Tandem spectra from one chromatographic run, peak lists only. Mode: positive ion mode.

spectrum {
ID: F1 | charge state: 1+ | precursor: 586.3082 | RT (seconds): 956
m/z (Th)|Height
86.1021|7
104.0871|66
146.8740|4
437.1950|8
459.2290|100
518.2791|57
}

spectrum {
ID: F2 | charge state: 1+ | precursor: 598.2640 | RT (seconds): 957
m/z (Th)|Height
86.0680|6
88.9901|5
104.1031|7
133.1111|3
184.0670|100
283.9930|11
315.9380|3
498.2610|18
554.0750|8
554.4061|8
}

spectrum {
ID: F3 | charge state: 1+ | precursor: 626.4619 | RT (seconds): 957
m/z (Th)|Height
91.1200|18
123.1011|49
148.9940|34
184.0350|36
221.0430|48
222.0310|16
223.0460|33
224.9760|80
226.1230|26
226.8230|25
227.1891|19
239.1210|79
240.1370|36
241.0670|48
295.2570|32
297.0660|27
298.9580|42
300.0710|31
301.1240|30
366.3380|30
371.0821|20
426.3711|100
}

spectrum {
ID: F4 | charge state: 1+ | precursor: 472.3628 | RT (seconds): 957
m/z (Th)|Height
71.0290|28
85.0510|43
86.0700|24
89.0611|95
121.1480|79
122.1090|25
123.1370|55
133.0891|90
134.0590|35
165.0710|76
166.0680|31
177.0750|25
202.1570|37
203.0020|23
209.1170|24
262.2050|28
284.7640|28
306.2151|46
315.2380|65
316.1821|100
445.8790|24
455.2281|27
}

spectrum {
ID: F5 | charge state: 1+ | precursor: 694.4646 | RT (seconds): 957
m/z (Th)|Height
71.0610|11
85.0450|5
89.0980|4
121.0840|19
124.9560|16
133.1420|4
146.8310|3
165.0970|26
168.9510|25
184.0001|39
209.1080|5
213.0610|9
247.1491|11
257.1720|12
291.2420|29
301.2591|4
439.1560|92
565.3720|100
658.7700|3
677.0670|3
677.4860|12
}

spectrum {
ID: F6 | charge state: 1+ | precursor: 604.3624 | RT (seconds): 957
m/z (Th)|Height
74.0001|100
75.0011|13
82.8901|4
83.9411|4
88.9370|5
102.0510|9
111.0681|4
119.0891|25
120.1201|12
123.0971|5
133.0130|12
147.0450|4
184.0611|28
202.0930|5
303.1300|4
356.6541|5
420.1850|4
498.2600|4
505.2750|4
532.1590|4
541.2880|4
588.4570|5
}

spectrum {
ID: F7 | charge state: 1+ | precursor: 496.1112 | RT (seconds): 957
m/z (Th)|Height
85.9750|6
86.9660|19
98.0880|5
98.8720|5
106.1040|83
126.0560|10
240.2121|4
258.1320|45
283.3490|3
313.3050|100
419.2960|18
}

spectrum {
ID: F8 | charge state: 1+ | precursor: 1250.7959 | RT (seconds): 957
m/z (Th)|Height
104.1270|100
183.8200|5
184.1630|21
185.0291|5
198.0060|6
314.2530|6
378.4000|13
386.0040|5
459.1960|6
478.1840|9
478.5641|8
479.5580|15
496.5491|6
510.2550|11
515.3170|5
565.3531|9
598.5070|10
669.1600|5
708.4150|9
924.7810|7
929.8210|6
999.4960|6
}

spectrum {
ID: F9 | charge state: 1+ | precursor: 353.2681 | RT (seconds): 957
m/z (Th)|Height
57.0191|30
58.9730|34
67.0571|15
70.9560|35
73.0570|27
81.0380|38
85.0141|18
86.9861|37
95.0590|33
98.9820|13
99.9771|19
103.0660|12
109.0990|27
123.1440|22
135.0851|18
136.0700|14
149.1210|28
150.0740|15
244.1570|22
262.1800|100
336.1901|20
337.4050|13
}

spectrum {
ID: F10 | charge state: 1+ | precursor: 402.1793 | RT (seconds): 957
m/z (Th)|Height
72.9480|28
83.0260|14
99.0571|83
100.0551|39
121.0560|15
128.9680|16
148.9401|51
149.9160|25
167.0441|27
171.1521|29
185.0770|19
221.0831|43
222.0890|68
225.0670|97
225.9440|100
239.1440|51
240.0750|86
294.8750|16
296.0980|95
299.9471|42
314.2140|16
385.2270|24
}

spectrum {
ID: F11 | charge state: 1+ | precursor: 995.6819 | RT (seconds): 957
m/z (Th)|Height
104.0611|96
105.0861|31
184.0201|100
185.1140|41
186.0741|31
187.0840|6
479.3481|11
480.2940|12
480.7100|5
481.3980|13
482.3361|5
496.4190|19
497.3580|47
498.3450|60
499.3600|49
500.3560|20
}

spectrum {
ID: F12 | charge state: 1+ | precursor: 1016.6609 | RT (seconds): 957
m/z (Th)|Height
86.0810|14
87.0650|4
104.0240|100
105.0891|24
106.1171|4
146.9311|8
184.0551|43
184.9590|5
314.3080|3
459.2730|38
460.2650|59
461.2480|64
462.2650|23
478.5221|4
496.3930|14
497.3291|10
503.3920|3
518.4050|13
519.3860|25
520.3480|40
521.3280|29
}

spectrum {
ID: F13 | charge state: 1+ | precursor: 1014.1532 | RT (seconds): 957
m/z (Th)|Height
86.1100|10
104.1061|100
105.1390|13
146.9380|5
184.1040|11
459.2760|73
460.2531|73
461.2430|28
518.3170|20
518.7630|11
519.3281|35
520.3460|18
}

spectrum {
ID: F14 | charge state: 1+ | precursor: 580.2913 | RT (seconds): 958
m/z (Th)|Height
86.0451|5
104.0971|29
184.0130|100
478.3240|7
534.3560|5
}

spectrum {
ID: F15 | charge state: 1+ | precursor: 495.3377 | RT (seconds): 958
m/z (Th)|Height
68.9810|6
86.0840|9
95.0650|6
104.1251|81
105.0020|15
111.1241|6
119.1470|29
133.0880|13
162.9881|5
184.0340|100
185.1130|26
255.1821|6
297.1970|7
364.3121|6
365.2001|12
366.0630|10
422.0860|5
439.0690|6
441.2211|7
459.3780|12
477.2420|12
478.3010|8
}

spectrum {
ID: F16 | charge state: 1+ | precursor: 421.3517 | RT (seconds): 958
m/z (Th)|Height
56.9470|48
71.0670|50
83.0550|10
85.0570|41
89.0690|100
124.9501|12
133.0350|73
149.0651|8
162.9741|13
164.0080|10
171.1241|11
172.1420|15
177.1421|13
195.1140|8
239.1451|25
252.0010|11
252.9250|13
308.0810|16
309.0700|27
364.2510|9
365.2340|31
403.2690|8
}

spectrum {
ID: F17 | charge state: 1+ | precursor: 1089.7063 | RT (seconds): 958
m/z (Th)|Height
86.0841|4
184.0741|100
478.3841|8
496.4471|20
594.3990|23
}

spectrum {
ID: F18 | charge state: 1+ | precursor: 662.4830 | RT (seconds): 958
m/z (Th)|Height
71.0040|11
85.0231|20
86.8720|15
89.0490|100
121.0630|14
123.0380|7
131.0240|8
133.0370|69
164.9621|21
177.1660|19
183.9490|84
209.0220|9
211.1551|7
271.0880|7
274.9950|7
275.3390|17
319.2470|43
354.1970|6
413.6640|6
479.2350|11
538.8440|5
645.4360|6
}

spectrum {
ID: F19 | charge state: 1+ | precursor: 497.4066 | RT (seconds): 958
m/z (Th)|Height
86.9250|6
103.9560|4
106.0410|46
107.0041|4
183.8650|35
184.8290|100
258.2570|8
259.2411|4
314.3840|18
420.3920|6
479.4550|36
}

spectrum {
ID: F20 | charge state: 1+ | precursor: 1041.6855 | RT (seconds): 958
m/z (Th)|Height
86.0300|20
104.1151|83
105.0691|13
184.1540|100
185.1480|11
186.1620|8
257.9801|6
478.2430|3
478.5780|4
479.2810|6
480.3520|5
496.2910|18
497.4341|31
498.2570|13
498.5880|13
530.4130|5
546.2550|9
546.6851|5
547.3200|19
548.3080|17
548.8880|4
972.7130|4
}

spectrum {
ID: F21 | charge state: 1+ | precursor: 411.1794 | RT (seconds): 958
m/z (Th)|Height
57.0030|9
59.0300|7
71.0700|8
81.0580|7
85.0800|4
86.9800|14
102.0450|5
120.9821|6
123.0330|6
133.0000|30
133.9490|22
149.9701|6
184.1390|13
202.0310|5
244.0530|4
272.1060|5
305.9660|6
306.3000|100
328.2770|4
370.1001|5
377.3230|5
395.3530|4
}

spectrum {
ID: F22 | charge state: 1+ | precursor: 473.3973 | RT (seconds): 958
m/z (Th)|Height
149.0070|7
159.0351|4
167.0280|5
221.1201|7
225.0220|10
239.0250|12
251.0040|9
252.0421|8
295.0770|7
299.0930|9
307.1630|32
308.1350|38
363.2280|38
364.2160|100
369.0540|6
381.2531|3
420.2671|15
}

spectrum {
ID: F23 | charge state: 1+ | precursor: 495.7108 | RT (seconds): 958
m/z (Th)|Height
104.1130|11
105.1290|100
105.8661|10
183.7750|50
258.2500|18
419.3800|9
478.4440|55
}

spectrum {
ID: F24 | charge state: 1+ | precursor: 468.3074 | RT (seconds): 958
m/z (Th)|Height
56.9371|23
71.0920|30
73.0830|6
83.0750|4
86.0971|3
86.9881|5
102.0590|4
104.1441|46
111.0850|4
117.0920|5
133.1411|100
177.0771|29
184.0630|28
194.9991|6
239.1071|4
257.2110|12
283.2070|43
450.3170|5
451.4430|22
}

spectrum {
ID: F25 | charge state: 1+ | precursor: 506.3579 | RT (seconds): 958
m/z (Th)|Height
60.0381|3
86.0730|11
88.1211|5
102.0990|4
104.0960|100
125.0550|4
184.1070|15
267.9170|4
365.2940|6
488.3240|5
506.3531|45
}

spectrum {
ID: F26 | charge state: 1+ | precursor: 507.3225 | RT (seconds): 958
m/z (Th)|Height
86.0291|4
104.1080|35
105.1310|4
123.0061|100
313.2620|3
342.2081|3
411.1960|18
471.5040|4
478.3221|7
480.2361|5
}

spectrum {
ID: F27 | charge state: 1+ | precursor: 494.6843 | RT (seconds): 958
m/z (Th)|Height
109.1271|4
123.0950|5
124.9080|7
184.1430|100
215.9500|4
238.0721|3
250.1100|3
335.0331|6
354.6660|9
355.1561|5
363.3000|4
364.1461|17
365.2301|30
382.8251|4
395.4110|4
420.4010|4
421.1381|17
444.7380|3
461.2080|6
476.2431|14
477.3021|6
480.7020|4
}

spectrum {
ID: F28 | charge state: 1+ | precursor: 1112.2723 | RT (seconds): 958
m/z (Th)|Height
85.9530|12
104.1321|27
462.8370|34
478.2760|23
490.8040|26
504.7990|28
518.9431|10
521.8800|27
532.8520|10
547.7761|16
574.7600|22
589.0731|14
589.8821|26
603.0301|9
606.6251|12
615.8231|24
616.9000|60
621.9550|11
647.8810|16
648.9130|42
675.9970|100
706.0831|10
}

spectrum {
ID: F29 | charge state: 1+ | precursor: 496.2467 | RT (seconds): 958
m/z (Th)|Height
87.0380|20
88.0310|17
88.9770|23
97.9960|4
103.8600|13
106.1070|100
183.8050|68
240.1500|3
258.1650|40
283.3160|3
313.2500|96
}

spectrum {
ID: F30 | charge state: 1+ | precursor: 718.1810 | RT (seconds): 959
m/z (Th)|Height
66.9940|4
80.9690|4
84.0611|6
95.0710|6
102.0681|8
121.1230|4
123.1430|8
161.1210|6
178.1221|20
179.0211|7
184.0860|21
187.0811|4
196.1660|100
202.1250|16
204.1940|13
204.9771|10
222.1481|65
240.1340|28
285.1161|5
428.7861|4
485.3510|5
512.8340|4
}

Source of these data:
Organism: Homo sapiens
Instrument: Orbitrap Eclipse
Material: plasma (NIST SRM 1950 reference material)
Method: MS/MS in quadrupole linear ion trap
Data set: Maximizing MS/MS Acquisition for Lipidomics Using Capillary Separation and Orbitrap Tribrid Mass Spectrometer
